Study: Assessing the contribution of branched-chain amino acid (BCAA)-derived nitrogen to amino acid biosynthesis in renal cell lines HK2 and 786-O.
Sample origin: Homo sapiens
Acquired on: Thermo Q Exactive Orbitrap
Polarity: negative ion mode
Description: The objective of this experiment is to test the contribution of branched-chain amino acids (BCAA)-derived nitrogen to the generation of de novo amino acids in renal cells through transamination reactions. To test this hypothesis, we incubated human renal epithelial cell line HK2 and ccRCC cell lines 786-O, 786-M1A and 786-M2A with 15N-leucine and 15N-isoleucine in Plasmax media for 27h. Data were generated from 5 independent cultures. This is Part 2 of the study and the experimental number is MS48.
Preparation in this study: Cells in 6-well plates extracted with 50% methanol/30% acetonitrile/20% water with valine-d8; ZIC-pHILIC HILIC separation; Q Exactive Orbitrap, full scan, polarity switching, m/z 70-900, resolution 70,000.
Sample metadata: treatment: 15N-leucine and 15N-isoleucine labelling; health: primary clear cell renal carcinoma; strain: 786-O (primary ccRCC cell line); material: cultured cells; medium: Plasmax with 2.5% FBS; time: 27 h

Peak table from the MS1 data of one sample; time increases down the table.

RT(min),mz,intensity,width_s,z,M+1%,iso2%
9.67,261.063,2.8e5,11,-,-,-
9.67,201.076,6.6e4,25,-,-,-
9.67,136.051,6.3e4,9,-,-,-
9.69,288.075,1.3e5,13,-,-,-
9.69,365.114,1.2e5,11,-,-,-
9.69,214.970,8.1e4,22,-,-,-
9.69,318.151,7.1e4,15,-,-,-
9.69,227.051,6.5e4,16,-,-,-
9.69,311.098,4.7e4,17,-,-,-
9.71,281.977,7.8e5,13,-,-,-
9.71,285.063,4.1e5,13,-,-,-
9.71,420.117,1.2e5,13,-,-,-
9.71,283.973,9.4e4,11,-,-,-
9.71,347.102,8.6e4,34,-,-,-
9.71,282.976,7.7e4,11,-,-,-
9.71,217.057,6.0e4,17,-,-,-
9.71,151.076,5.9e4,22,-,-,-
9.71,125.006,4.6e4,14,-,-,-
9.74,239.039,3.9e5,36,-,-,-
9.74,157.050,8.7e4,156,-,-,-
9.74,239.013,8.2e4,9,-,-,-
9.74,255.008,6.4e4,15,-,-,-
9.74,232.980,5.2e4,15,-,-,-
9.74,99.081,5.0e4,29,-,-,-
9.74,169.123,4.6e4,24,-,-,-
9.76,115.040,2.3e5,54,-,-,-
9.76,359.954,1.1e5,13,-,-,-
9.76,111.045,5.3e4,25,-,-,-
9.76,362.059,5.1e4,13,-,-,-
9.76,108.021,4.9e4,51,-,-,-
9.76,276.970,4.9e4,15,-,-,-
9.76,307.165,4.6e4,18,-,-,-
9.78,446.041,7.5e4,15,-,-,-
9.78,406.004,6.8e4,13,-,-,-
9.80,164.035,3.0e5,148,-,-,-
9.80,120.045,9.5e4,147,-,-,-
9.80,148.005,5.7e4,14,-,-,-
9.80,436.112,5.6e4,9,-,-,-
9.80,94.971,5.1e4,15,-,-,-
9.82,105.936,5.2e5,10,-,-,-
9.82,208.984,1.4e5,18,-,-,-
9.82,166.040,5.8e4,36,-,-,-
9.82,375.949,5.8e4,14,-,-,-
9.82,172.949,5.3e4,6,-,-,-
9.84,90.971,7.4e5,88,-,-,-
9.84,102.056,4.1e5,36,-,-,-
9.84,374.093,7.7e4,17,-,-,-
9.84,140.978,7.5e4,46,-,-,-
9.86,173.957,7.5e5,39,-,-,-
9.86,170.996,5.8e5,57,-,-,-
9.86,174.954,4.9e5,44,-,-,-
9.86,96.977,3.6e5,22,-,-,-
9.86,146.965,3.3e5,15,-,-,-
9.86,237.950,4.9e4,11,-,-,-
9.89,116.928,7.9e5,11,-,-,-
9.89,76.970,3.5e5,11,-,-,-
9.89,294.903,8.6e4,13,-,-,-
9.89,262.907,5.7e4,15,-,-,-
9.89,350.860,4.9e4,13,-,-,-
9.91,206.046,5.5e4,49,-,-,-
9.91,400.867,5.0e4,11,-,-,-
9.93,334.895,7.6e4,13,-,-,-
9.95,127.051,6.2e5,5,-,-,-
9.95,128.035,4.8e5,8,-,-,-
9.95,162.960,2.3e5,18,-,-,-
9.95,302.072,1.1e5,14,-,-,-
9.95,145.050,9.8e4,96,-,-,-
9.95,194.939,4.9e4,18,-,-,-
9.97,183.082,3.7e5,5,-,-,-
9.97,242.079,1.8e5,9,-,-,-
9.97,286.911,1.6e5,11,-,-,-
9.97,275.053,1.4e5,9,-,-,-
9.97,292.058,1.3e5,16,-,-,-
9.97,298.113,9.7e4,16,-,-,-
9.97,277.050,5.4e4,14,-,-,-
9.97,115.053,5.2e4,27,-,-,-
9.97,219.141,4.7e4,10,-,-,-
9.99,103.999,5.0e5,8,-,-,-
9.99,281.150,1.3e5,199,-,-,-
9.99,378.972,1.2e5,25,-,-,-
9.99,325.124,1.1e5,16,-,-,-
9.99,219.166,8.4e4,44,-,-,-
9.99,404.055,7.1e4,16,-,-,-
10.01,322.113,2.9e5,15,-,-,-
10.01,203.834,2.2e5,117,-,-,-
10.01,194.868,2.0e5,46,-,-,-
10.01,145.067,1.8e5,16,-,-,-
10.01,313.000,1.3e5,23,-,-,-
10.01,94.993,9.4e4,8,-,-,-
10.01,457.167,5.9e4,10,-,-,-
10.03,129.092,6.8e5,24,-,-,-
10.03,145.055,3.3e5,14,-,-,-
10.03,385.146,3.2e5,11,1,12,-
10.03,145.054,1.1e5,18,-,-,-
10.03,145.041,9.7e4,13,-,-,-
10.03,397.068,9.0e4,14,-,-,-
10.03,300.130,6.3e4,10,-,-,-
10.05,397.004,2.7e5,15,1,19,-
10.05,125.035,1.8e5,15,-,-,-
10.05,357.076,1.5e5,13,-,-,-
10.05,219.164,1.1e5,122,-,-,-
10.05,481.163,6.8e4,8,-,-,-
10.05,265.147,5.4e4,28,-,-,-
10.08,207.036,2.8e5,18,-,-,-
10.08,291.130,2.1e5,9,-,-,-
10.08,273.007,2.0e5,21,-,-,-
10.08,229.043,1.8e5,16,-,-,-
10.08,335.094,1.5e5,13,-,-,-
10.08,403.555,1.4e5,15,-,-,-
10.08,201.019,1.2e5,15,-,-,-
10.08,239.076,1.1e5,17,-,-,-
10.08,503.145,5.0e4,11,-,-,-
10.08,356.149,5.0e4,11,-,-,-
10.10,299.096,5.7e5,14,1,11,-
10.10,146.058,3.1e5,14,-,-,-
10.10,107.025,8.5e4,14,-,-,-
10.10,463.040,7.2e4,16,-,-,-
10.10,378.993,6.6e4,16,-,-,-
10.10,100.004,5.5e4,31,-,-,-
10.12,134.865,6.5e5,5,-,-,-
10.12,98.967,5.0e5,5,-,-,-
10.12,210.931,4.4e5,5,-,-,-
10.12,130.062,4.0e5,10,-,-,-
10.12,287.051,3.9e5,5,-,-,-
10.12,183.082,3.1e5,9,-,-,-
10.12,286.911,2.7e5,6,-,-,-
10.12,80.012,2.2e5,201,-,-,-
10.12,136.863,2.0e5,9,-,-,-
10.12,203.020,1.4e5,6,-,-,-
10.12,288.908,1.3e5,14,-,-,-
10.12,122.967,1.3e5,46,-,-,-
10.12,209.934,1.0e5,9,-,-,-
10.12,94.993,9.6e4,6,-,-,-
10.12,268.900,6.7e4,8,-,-,-
10.12,145.071,4.9e4,8,-,-,-
10.14,90.971,8.5e5,8,-,-,-
10.14,230.039,6.7e5,23,1,7,-
10.14,114.019,3.0e5,18,-,-,-
10.14,168.043,2.1e5,21,-,-,-
10.14,145.079,1.6e5,13,-,-,-
10.14,95.025,6.6e4,26,-,-,-
10.14,219.208,5.5e4,15,-,-,-
10.14,300.093,5.1e4,8,-,-,-
10.14,343.061,5.0e4,9,-,-,-
10.14,122.024,5.0e4,37,-,-,-
10.14,306.983,4.9e4,20,-,-,-
10.14,114.032,4.6e4,10,-,-,-
10.16,132.043,3.5e5,14,-,-,-
10.16,305.011,3.0e5,14,-,-,-
10.16,153.028,1.3e5,16,-,-,-
10.16,382.988,7.1e4,15,-,-,-
10.16,172.949,5.1e4,5,-,-,-
10.16,129.038,4.9e4,18,-,-,-
10.18,103.999,4.9e5,9,-,-,-
10.18,113.035,4.0e5,11,-,-,-
10.18,107.934,2.8e5,5,-,-,-
10.18,285.081,6.8e4,10,-,-,-
10.18,418.964,6.2e4,25,-,-,-
10.18,215.056,5.3e4,21,-,-,-
10.18,250.051,5.2e4,14,-,-,-
10.20,105.936,5.8e5,11,-,-,-
10.20,249.054,1.7e5,15,-,-,-
10.20,140.919,1.1e5,42,-,-,-
10.20,365.134,8.6e4,15,-,-,-
10.20,193.020,5.5e4,9,-,-,-
10.20,308.097,5.3e4,13,-,-,-
10.20,126.031,5.2e4,26,-,-,-
10.22,116.928,7.9e5,18,-,-,-
10.22,96.977,3.3e5,13,-,-,-
10.22,114.056,2.6e5,10,-,-,-
10.22,216.023,1.7e5,15,-,-,-
10.22,258.920,6.8e4,45,-,-,-
10.22,311.901,5.4e4,14,-,-,-
10.22,372.954,5.0e4,11,-,-,-
10.24,219.186,9.1e4,48,-,-,-
10.24,196.903,7.8e4,40,-,-,-
10.24,172.970,4.7e4,49,-,-,-
10.26,146.965,4.3e5,6,-,-,-
10.26,173.081,5.3e4,16,-,-,-
10.28,80.917,2.0e5,40,-,-,-
10.28,156.943,1.8e5,48,-,-,-
10.28,143.915,8.1e4,81,-,-,-
10.28,262.907,8.1e4,15,-,-,-
10.28,400.867,7.9e4,11,-,-,-
10.28,206.949,7.1e4,16,-,-,-
10.28,328.878,6.8e4,13,-,-,-
10.31,95.980,4.7e5,73,-,-,-
10.31,234.921,1.7e5,19,-,-,-
10.31,78.919,1.6e5,44,-,-,-
10.31,155.946,1.5e5,44,-,-,-
10.31,188.939,1.4e5,16,-,-,-
10.31,94.993,1.2e5,10,-,-,-
10.31,180.812,1.2e5,46,-,-,-
10.31,294.903,1.1e5,13,-,-,-
10.31,222.914,9.1e4,16,-,-,-
10.31,134.961,6.6e4,42,-,-,-
10.31,222.764,6.2e4,10,-,-,-
10.31,391.907,5.0e4,15,-,-,-
10.31,341.108,4.9e4,14,-,-,-
10.31,103.076,4.9e4,33,-,-,-
